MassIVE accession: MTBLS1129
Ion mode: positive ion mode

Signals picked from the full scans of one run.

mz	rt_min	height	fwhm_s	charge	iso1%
256.954	2.79	3.1e3	8	-	-
657.836	2.79	4.8e3	2	2	66
487.267	2.79	3.9e3	2	-	-
328.221	2.79	3.3e3	3	-	-
282.903	2.79	3.2e3	10	-	-
305.152	2.80	1.5e4	2	2	36
245.135	2.80	5.9e3	2	-	-
609.294	2.80	2.0e4	3	1	40
253.118	2.80	1.9e4	2	-	-
628.827	2.80	3.4e3	3	-	-
522.609	2.80	3.3e3	2	-	-
626.927	2.80	3.0e3	2	-	-
218.974	2.81	4.4e3	2	-	-
522.775	2.81	3.1e3	2	-	-
243.133	2.81	1.4e4	2	-	-
590.954	2.81	5.5e3	3	3	116
322.106	2.81	5.0e3	2	-	-
433.981	2.82	2.0e4	2	2	46
204.123	2.82	1.7e4	2	1	11
434.231	2.82	1.6e4	3	-	-
429.481	2.82	9.4e3	2	2	48
443.719	2.82	6.7e3	3	-	-
443.471	2.82	6.5e3	2	-	-
469.761	2.82	3.9e3	3	-	-
434.731	2.82	3.8e3	3	-	-
289.118	2.82	3.3e3	1	-	-
521.782	2.82	9.4e3	2	2	65
429.730	2.82	9.2e3	2	-	-
136.061	2.82	8.4e3	3	-	-
547.794	2.82	4.7e3	3	-	-
547.542	2.82	4.3e3	3	-	-
585.630	2.82	3.2e3	2	3	105
279.092	2.83	6.9e3	13	-	-
593.318	2.83	3.2e3	2	-	-
154.990	2.83	4.9e3	49	-	-
619.316	2.83	4.6e3	2	-	-
524.283	2.83	4.6e3	2	-	-
549.815	2.83	4.2e3	2	2	38
358.495	2.83	4.2e3	2	3	59
549.558	2.83	4.1e3	2	-	-
576.622	2.83	3.9e3	2	3	90
524.610	2.83	3.9e3	3	-	-
497.234	2.83	3.0e3	3	-	-
459.277	2.84	5.6e3	2	-	-
471.941	2.84	4.9e3	2	3	92
235.181	2.84	9.5e3	3	-	-
272.936	2.84	7.7e3	4	-	-
581.309	2.84	5.0e3	2	2	74
730.867	2.84	4.9e3	2	2	81
585.807	2.84	3.7e3	2	2	67
451.742	2.84	3.6e3	3	2	46
500.230	2.84	3.0e3	1	3	69
728.642	2.85	8.3e3	3	2	50
728.889	2.85	8.2e3	3	-	-
596.655	2.85	5.4e3	2	3	89
447.748	2.85	5.2e3	2	-	-
728.391	2.85	4.7e3	4	-	-
218.977	2.85	4.5e3	6	-	-
447.995	2.85	5.1e3	2	-	-
502.324	2.86	6.8e3	2	-	-
257.979	2.86	4.9e3	3	-	-
255.010	2.86	3.2e3	2	-	-
432.780	2.87	1.2e4	2	2	47
273.951	2.87	5.8e3	2	-	-
344.217	2.87	3.6e3	2	-	-
469.750	2.87	2.2e4	2	-	-
469.501	2.87	2.0e4	2	2	57
625.664	2.87	9.4e3	3	3	96
501.607	2.87	5.4e3	2	3	79
402.939	2.87	4.1e3	2	-	-
479.241	2.87	3.1e3	2	-	-
255.945	2.88	1.3e4	6	-	-
393.954	2.88	7.8e3	2	-	-
402.691	2.88	4.6e3	3	2	51
580.831	2.88	3.8e3	2	-	-
372.733	2.88	3.8e3	3	2	40
785.391	2.88	3.2e3	2	1	49
478.992	2.88	3.2e3	1	2	65
536.586	2.88	3.1e3	2	3	95
475.247	2.89	4.6e3	3	-	-
416.249	2.89	1.8e4	2	2	36
257.975	2.89	6.3e3	6	1	18
444.223	2.89	3.6e3	2	-	-
475.594	2.90	3.1e3	2	-	-
218.151	2.90	7.6e3	19	-	-
278.027	2.90	3.2e3	14	-	-
525.286	2.91	1.4e4	2	1	24
256.954	2.91	3.1e3	18	-	-
257.979	2.92	5.5e3	2	-	-
592.638	2.92	5.3e3	2	3	108
236.070	2.92	3.5e3	9	-	-
272.936	2.92	7.8e3	3	-	-
236.999	2.92	5.5e3	19	-	-
471.260	2.93	1.7e4	2	-	-
471.010	2.93	1.5e4	2	2	50
304.211	2.93	3.9e3	2	-	-
424.899	2.93	6.2e3	1	-	-
627.676	2.93	5.7e3	2	3	104
253.085	2.93	4.6e3	2	-	-
798.433	2.93	3.9e3	2	1	50
798.925	2.93	3.5e3	2	2	56
409.203	2.94	3.8e3	2	-	-
515.956	2.94	3.3e3	3	-	-
541.285	2.94	9.8e3	3	2	58
528.790	2.94	9.4e3	2	2	62
691.360	2.94	3.4e3	3	3	112
400.240	2.95	4.4e3	2	3	50
606.295	2.95	3.2e3	1	-	-
435.447	2.95	3.1e3	2	-	-
563.280	2.95	1.9e4	2	2	57
118.122	2.95	7.1e3	25	-	-
448.212	2.95	6.2e3	2	3	69
579.919	2.95	4.8e3	2	3	104
257.975	2.96	5.3e3	10	-	-
621.785	2.96	7.4e3	2	2	59
650.661	2.96	3.1e3	2	3	97
301.073	2.96	3.0e3	29	-	-
441.508	2.97	1.4e4	2	2	50
441.757	2.97	1.2e4	2	-	-
588.344	2.97	9.5e3	2	3	96
186.112	2.97	4.4e3	2	-	-
282.903	2.97	3.2e3	10	-	-
564.359	2.97	1.7e4	2	1	24
569.312	2.97	1.1e4	2	-	-
461.746	2.97	4.7e3	2	-	-
255.010	2.97	3.3e3	6	-	-
348.919	2.97	3.2e3	2	-	-
434.231	2.97	3.2e3	3	3	68
464.558	2.98	1.4e4	2	3	66
348.668	2.98	3.9e3	2	2	42
696.328	2.98	3.4e3	2	1	42
560.954	2.98	3.3e3	2	-	-
648.330	2.98	1.0e4	3	2	70
304.486	2.98	8.4e3	3	3	46
465.218	2.98	5.5e3	2	-	-
456.226	2.98	4.8e3	3	2	54
611.972	2.98	4.0e3	2	3	108
481.952	2.98	3.6e3	2	-	-
498.021	2.98	3.6e3	2	-	-
428.260	2.98	3.2e3	3	-	-
459.483	2.99	9.9e3	2	-	-
459.734	2.99	7.1e3	2	-	-
89.507	2.99	3.4e3	99	-	-
482.293	2.99	3.1e3	2	-	-
578.310	2.99	3.1e3	2	2	64
436.750	3.00	6.0e3	2	-	-
544.623	3.00	9.7e3	2	3	92
545.290	3.00	4.6e3	3	-	-
508.798	3.00	3.3e3	3	2	62
479.256	3.01	7.4e3	3	2	59
237.210	3.01	4.6e3	2	-	-
88.951	3.02	2.2e4	2	-	-
316.054	3.02	2.2e4	1	-	-
188.919	3.02	1.5e4	1	-	-
231.907	3.02	9.3e3	15	-	-
120.079	3.02	9.2e3	1	-	-
273.953	3.02	8.1e3	55	-	-
100.110	3.02	6.0e3	1	-	-
280.093	3.02	4.6e3	2	-	-
216.949	3.02	4.2e3	131	-	-
192.939	3.02	4.0e3	2	-	-
255.945	3.02	1.5e4	11	-	-
177.951	3.02	6.1e3	6	-	-
126.990	3.02	5.3e3	50	-	-
176.553	3.02	4.8e3	42	-	-
521.783	3.02	4.1e3	3	2	57
472.769	3.03	1.3e4	2	2	59
562.633	3.03	4.1e3	2	3	97
608.384	3.03	1.1e4	2	-	-
438.763	3.03	4.1e3	2	-	-
179.065	3.03	4.1e3	4	-	-
488.269	3.03	3.8e3	2	-	-
547.772	3.04	9.8e3	2	2	63
373.436	3.04	6.0e3	2	2	54
613.339	3.04	5.7e3	2	-	-
283.096	3.04	5.4e3	2	-	-
439.018	3.04	4.4e3	1	-	-
553.954	3.04	3.5e3	2	-	-
226.102	3.04	3.1e3	3	-	-
497.577	3.04	2.1e4	2	3	75
186.112	3.04	1.4e4	2	-	-
218.974	3.04	4.5e3	6	-	-
745.856	3.04	3.6e3	2	2	82
510.233	3.04	3.2e3	2	-	-
185.114	3.05	5.4e3	15	-	-
324.170	3.06	4.0e3	2	-	-
374.305	3.06	3.4e3	2	-	-
961.575	3.07	4.5e3	2	-	-
472.279	3.07	3.4e3	5	-	-
961.973	3.07	3.1e3	2	-	-
961.380	3.08	4.0e3	1	1	39
588.873	3.08	3.6e3	2	2	78
418.201	3.08	3.7e3	3	2	47
326.067	3.09	3.7e3	2	-	-
336.167	3.09	9.8e3	2	1	29
558.329	3.09	3.2e3	2	2	53
236.070	3.09	3.0e3	6	-	-
657.361	3.10	3.2e3	2	-	-
547.622	3.10	5.8e3	2	-	-
548.297	3.11	5.7e3	2	-	-
651.328	3.11	4.2e3	3	3	101
547.804	3.11	3.9e3	2	-	-
572.795	3.11	3.3e3	2	2	68
593.828	3.11	3.2e3	3	2	67
243.206	3.11	1.6e4	3	-	-
120.080	3.11	6.6e3	3	-	-
548.055	3.11	5.0e3	3	2	38
651.317	3.11	4.2e3	3	3	101
545.566	3.11	3.2e3	2	-	-
272.933	3.12	8.2e3	7	-	-
326.824	3.12	5.9e3	2	3	66
471.760	3.12	6.1e3	3	-	-
489.322	3.12	4.7e3	2	-	-
489.733	3.12	4.7e3	2	-	-
218.974	3.12	4.6e3	2	-	-
498.013	3.13	3.8e3	2	2	63
519.783	3.13	3.5e3	2	-	-
282.903	3.13	3.5e3	8	-	-
551.546	3.13	5.0e3	3	-	-
498.266	3.13	4.0e3	2	-	-
492.255	3.13	3.6e3	2	-	-
520.777	3.14	3.0e3	3	2	96
273.166	3.14	1.9e4	3	1	15
713.686	3.14	1.5e4	2	3	118
696.429	3.14	3.9e3	2	-	-
545.003	3.14	3.8e3	2	2	87
291.111	3.14	3.3e3	6	-	-
173.080	3.15	4.3e3	3	-	-
184.002	3.16	1.6e4	246	-	-
220.096	3.16	7.1e3	3	-	-
100.111	3.17	4.0e3	3	-	-
399.351	3.17	3.8e3	1	-	-
241.105	3.18	1.9e4	2	-	-
605.342	3.18	4.8e3	3	-	-
505.296	3.18	3.3e3	3	-	-
605.096	3.18	3.3e3	3	2	114
477.302	3.19	6.1e3	2	2	67
641.114	3.19	4.0e3	2	2	51
513.096	3.19	3.4e3	2	-	-
138.528	3.19	3.2e3	2	-	-
120.080	3.19	6.7e3	3	-	-
192.101	3.19	5.9e3	2	-	-
147.535	3.19	4.3e3	2	-	-
138.532	3.19	3.2e3	2	-	-
317.081	3.19	3.0e3	2	-	-
272.936	3.20	8.4e3	7	-	-
238.109	3.20	4.1e3	2	-	-
432.781	3.20	3.2e3	3	2	48
626.857	3.20	4.1e3	2	-	-
500.294	3.21	3.6e3	2	-	-
256.954	3.21	3.3e3	13	-	-
188.069	3.21	6.0e3	3	-	-
627.366	3.21	3.2e3	2	-	-
430.242	3.22	1.9e4	2	1	24
329.149	3.22	5.5e3	2	-	-
271.114	3.22	5.2e3	2	-	-
619.343	3.22	1.4e4	2	1	29
641.315	3.22	6.8e3	2	3	85
173.928	3.23	3.3e3	139	-	-
279.092	3.23	7.1e3	4	1	30
576.324	3.23	5.4e3	2	2	40
576.073	3.23	3.9e3	2	2	92
278.027	3.24	3.1e3	5	-	-
832.615	3.24	3.0e3	2	-	-
557.011	3.25	5.2e3	2	-	-
557.337	3.25	5.0e3	2	-	-
267.156	3.25	3.6e3	3	-	-
232.169	3.25	1.3e4	2	-	-
580.311	3.25	1.1e4	2	2	58
462.273	3.25	4.0e3	2	-	-
282.903	3.25	3.4e3	3	-	-
174.127	3.26	8.0e3	2	1	19
257.975	3.26	5.2e3	12	-	-
622.349	3.26	3.6e3	2	2	60
733.392	3.26	6.8e3	3	3	67
203.063	3.27	1.2e4	4	1	13
218.151	3.27	6.8e3	8	1	22
733.067	3.27	5.3e3	2	1	44
760.393	3.27	3.1e3	2	-	-
760.140	3.27	3.3e3	2	-	-
442.242	3.27	3.0e3	2	-	-
272.933	3.28	8.8e3	15	-	-
218.977	3.28	4.6e3	4	-	-
553.786	3.28	3.7e3	3	2	47
553.534	3.28	3.4e3	3	2	79
730.729	3.28	6.2e3	2	3	109
666.632	3.28	4.2e3	3	-	-
149.044	3.28	4.0e3	2	-	-
282.907	3.28	3.7e3	3	-	-
256.168	3.29	8.1e3	2	-	-
299.108	3.30	1.4e4	3	1	15
315.074	3.30	3.9e3	2	-	-
279.089	3.30	7.4e3	3	-	-
822.844	3.31	6.8e3	3	-	-
819.651	3.31	6.1e3	3	-	-
543.491	3.31	4.2e3	3	-	-
741.713	3.31	4.2e3	2	3	121
282.903	3.31	3.5e3	3	-	-
630.272	3.31	3.5e3	2	-	-
602.854	3.31	3.4e3	2	2	70
682.885	3.32	1.9e4	2	-	-
683.045	3.32	1.0e4	3	-	-
285.131	3.32	8.4e3	2	-	-
822.946	3.32	6.9e3	1	-	-
914.161	3.32	6.7e3	4	-	-
679.107	3.32	5.7e3	2	2	49
914.046	3.32	5.5e3	4	3	95
678.859	3.32	4.5e3	3	2	113
910.614	3.32	4.4e3	4	-	-
912.500	3.32	3.2e3	4	-	-
910.276	3.32	2.0e4	4	-	-
910.387	3.32	1.3e4	4	-	-
743.388	3.32	6.8e3	3	3	104
769.421	3.32	4.3e3	7	-	-
746.774	3.32	3.6e3	3	-	-
247.086	3.33	7.4e3	3	-	-
823.145	3.33	4.5e3	4	-	-
472.276	3.33	4.0e3	3	2	33
748.318	3.33	3.9e3	3	-	-
247.083	3.33	6.5e3	3	-	-
218.974	3.34	4.3e3	6	-	-
146.059	3.34	4.0e3	3	-	-
598.029	3.34	3.2e3	2	3	99
240.150	3.35	2.1e4	2	-	-
243.088	3.35	6.3e3	3	-	-
769.163	3.35	3.8e3	5	-	-
679.353	3.35	3.5e3	3	-	-
680.866	3.35	3.0e3	3	2	100
255.945	3.36	1.5e4	4	-	-
272.936	3.36	8.8e3	3	-	-
846.068	3.36	4.1e3	5	-	-
257.135	3.37	6.0e3	3	-	-
939.852	3.37	4.9e3	3	-	-
939.961	3.37	4.7e3	6	-	-
255.942	3.38	1.3e4	4	-	-
341.134	3.38	3.9e3	3	-	-
709.152	3.38	5.6e3	3	2	50
708.901	3.38	5.0e3	2	2	112
494.776	3.38	4.2e3	2	-	-
940.189	3.38	3.5e3	2	-	-
324.178	3.38	3.1e3	2	-	-
732.659	3.39	3.2e3	3	-	-
998.815	3.39	3.1e3	3	-	-
726.668	3.39	2.1e4	2	2	129
736.154	3.39	7.0e3	3	2	111
589.525	3.39	6.9e3	3	-	-
968.544	3.39	5.0e3	3	3	162
736.901	3.39	4.3e3	3	-	-
981.866	3.39	3.4e3	3	-	-
732.404	3.39	3.4e3	3	-	-
274.202	3.39	3.3e3	2	-	-
743.401	3.39	3.1e3	3	-	-
726.661	3.40	1.9e4	3	2	137
736.399	3.40	9.9e3	3	-	-
589.323	3.40	9.3e3	3	-	-
589.123	3.40	7.6e3	3	-	-
597.329	3.40	4.9e3	3	3	65
755.150	3.40	4.5e3	2	-	-
589.723	3.40	4.3e3	3	-	-
734.422	3.40	3.4e3	2	-	-
754.160	3.41	2.2e4	2	-	-
603.332	3.41	1.5e4	2	-	-
603.936	3.41	1.1e4	2	-	-
992.227	3.41	1.0e4	2	3	174
733.914	3.41	8.1e3	3	-	-
750.175	3.41	7.2e3	3	2	67
750.411	3.41	6.5e3	2	-	-
763.648	3.41	6.2e3	2	2	47
597.003	3.41	5.7e3	2	-	-
722.414	3.41	5.6e3	2	2	57
604.128	3.41	5.4e3	2	-	-
733.663	3.41	5.3e3	3	2	105
268.083	3.41	4.3e3	2	-	-
763.396	3.41	4.2e3	1	2	127
611.121	3.41	4.0e3	2	-	-
600.534	3.41	3.8e3	2	-	-
722.164	3.41	3.6e3	2	2	128
595.939	3.41	3.5e3	2	-	-
600.341	3.41	3.5e3	2	-	-
448.002	3.41	3.3e3	2	-	-
596.147	3.41	3.2e3	2	-	-
603.735	3.41	2.0e4	2	-	-
745.420	3.41	1.5e4	2	-	-
753.908	3.41	1.2e4	3	2	145
754.664	3.41	9.1e3	2	-	-
876.022	3.41	6.7e3	2	2	94
749.915	3.41	4.2e3	2	-	-
999.887	3.41	4.2e3	2	-	-
759.913	3.41	4.1e3	2	1	73
503.111	3.41	3.9e3	2	3	67
759.652	3.41	3.4e3	3	-	-
448.256	3.41	3.3e3	2	-	-
751.676	3.42	1.4e4	2	2	52
751.926	3.42	1.2e4	2	-	-
473.276	3.42	6.1e3	2	2	53
761.416	3.42	4.3e3	2	-	-
545.120	3.42	3.6e3	2	3	153
608.934	3.42	3.1e3	2	-	-
654.142	3.42	1.0e4	2	-	-
654.341	3.42	8.6e3	2	-	-
